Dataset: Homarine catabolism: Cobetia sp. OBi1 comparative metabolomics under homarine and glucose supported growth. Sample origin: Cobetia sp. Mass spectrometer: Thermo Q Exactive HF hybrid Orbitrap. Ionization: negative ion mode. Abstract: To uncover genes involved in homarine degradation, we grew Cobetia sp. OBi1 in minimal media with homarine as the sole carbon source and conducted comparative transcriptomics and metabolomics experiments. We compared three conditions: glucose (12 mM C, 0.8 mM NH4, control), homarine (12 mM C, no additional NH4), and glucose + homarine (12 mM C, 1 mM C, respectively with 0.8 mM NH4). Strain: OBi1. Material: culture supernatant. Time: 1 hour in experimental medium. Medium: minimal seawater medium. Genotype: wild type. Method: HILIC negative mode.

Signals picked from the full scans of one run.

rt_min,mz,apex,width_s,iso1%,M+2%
1.89,150.067,4.7e5,9,-,-
1.89,107.024,4.5e5,9,-,-
1.89,134.035,4.4e5,16,-,-
1.89,95.024,4.4e5,5,-,-
1.89,163.062,4.4e5,8,-,-
1.89,149.046,3.9e5,11,-,-
1.89,124.051,3.8e5,4,-,-
1.89,99.019,3.4e5,7,-,-
1.89,108.056,3.1e5,8,-,-
1.89,67.029,3.1e5,4,-,-
1.89,473.283,2.4e5,27,-,-
1.89,189.078,2.3e5,14,-,-
1.89,190.073,2.0e5,7,-,-
1.89,74.024,1.9e5,8,-,-
1.90,372.973,2.8e5,11,-,-
1.90,141.091,1.7e5,12,-,-
1.90,189.113,1.2e5,6,-,-
1.92,211.007,4.7e5,6,-,-
1.92,172.991,1.6e5,8,-,-
1.94,296.143,1.9e5,7,-,-
1.94,79.956,1.6e5,9,-,-
1.94,206.163,1.4e5,22,-,-
1.95,226.010,1.9e5,7,-,-
1.95,200.094,9.8e4,6,-,-
1.97,192.042,3.2e5,9,-,-
1.97,228.033,1.8e5,7,-,-
1.97,146.024,1.6e5,20,-,-
1.97,133.065,1.2e5,8,-,-
1.98,111.055,4.1e5,4,-,-
1.98,136.051,4.1e5,7,-,-
1.98,163.039,3.9e5,5,-,-
1.98,186.113,3.4e5,8,-,-
1.98,187.061,2.3e5,6,-,-
1.98,168.102,2.2e5,6,-,-
1.98,385.094,1.6e5,7,-,-
1.98,183.066,8.4e4,7,-,-
2.00,120.056,5.4e5,6,-,-
2.00,185.990,2.8e5,7,-,-
2.00,231.099,2.3e5,7,-,-
2.00,125.060,1.6e5,13,-,-
2.00,72.992,8.6e4,7,-,-
2.01,148.070,4.6e5,9,-,-
2.01,238.072,4.5e5,8,-,-
2.01,358.957,3.0e5,10,-,-
2.01,187.990,1.4e5,9,-,-
2.01,164.035,1.3e5,14,-,-
2.03,173.081,4.8e5,7,-,-
2.03,149.076,4.7e5,5,-,-
2.03,174.970,3.6e5,8,-,-
2.03,241.018,1.0e5,5,-,-
2.04,269.083,1.3e5,5,-,-
2.06,217.108,1.5e5,5,-,-
2.07,169.086,3.8e5,7,-,-
2.07,448.180,1.5e5,6,-,-
2.07,255.013,1.1e5,4,-,-
2.09,92.024,4.3e5,7,-,-
2.09,163.062,2.9e5,5,-,-
2.09,185.081,2.8e5,14,-,-
2.09,110.035,2.5e5,5,-,-
2.09,133.051,2.2e5,8,-,-
2.09,111.019,1.2e5,4,-,-
2.09,112.039,8.3e4,5,-,-
2.10,339.200,3.6e5,127,-,-
2.10,149.024,1.4e5,8,-,-
2.10,215.525,1.1e5,5,-,-
2.12,167.087,4.2e5,5,-,-
2.12,167.071,1.2e5,11,-,-
2.12,74.024,1.1e5,20,-,-
2.12,181.050,6.1e4,9,-,-
2.13,94.029,2.6e5,5,-,-
2.13,61.115,1.8e5,32,-,-
2.13,227.222,1.3e5,5,-,-
2.13,122.032,1.3e5,7,-,-
2.13,271.029,8.0e4,5,-,-
2.13,141.055,7.3e4,5,-,-
2.15,272.024,2.4e5,6,-,-
2.15,164.071,1.3e5,8,-,-
2.15,173.957,9.7e4,9,-,-
2.15,96.008,9.4e4,8,-,-
2.15,137.024,7.0e4,9,-,-
2.16,237.124,5.3e5,25,17,-
2.16,127.039,1.5e5,6,-,-
2.16,161.082,1.5e5,7,-,-
2.16,241.145,1.2e5,12,-,-
2.16,171.029,9.8e4,5,-,-
2.16,172.007,7.8e4,12,-,-
2.18,128.083,1.8e5,5,-,-
2.18,142.957,1.2e5,4,-,-
2.19,168.030,2.1e5,6,-,-
2.19,151.092,2.0e5,6,-,-
2.19,185.986,1.0e5,7,-,-
2.21,200.129,4.7e5,5,-,-
2.21,196.054,2.0e5,6,-,-
2.21,233.103,1.9e5,5,-,-
2.21,149.000,1.1e5,6,-,-
2.21,221.155,9.8e4,101,-,-
2.21,197.082,6.2e4,10,-,-
2.21,127.050,6.0e4,5,-,-
2.22,74.990,3.4e5,4,-,-
2.22,235.025,1.9e5,11,-,-
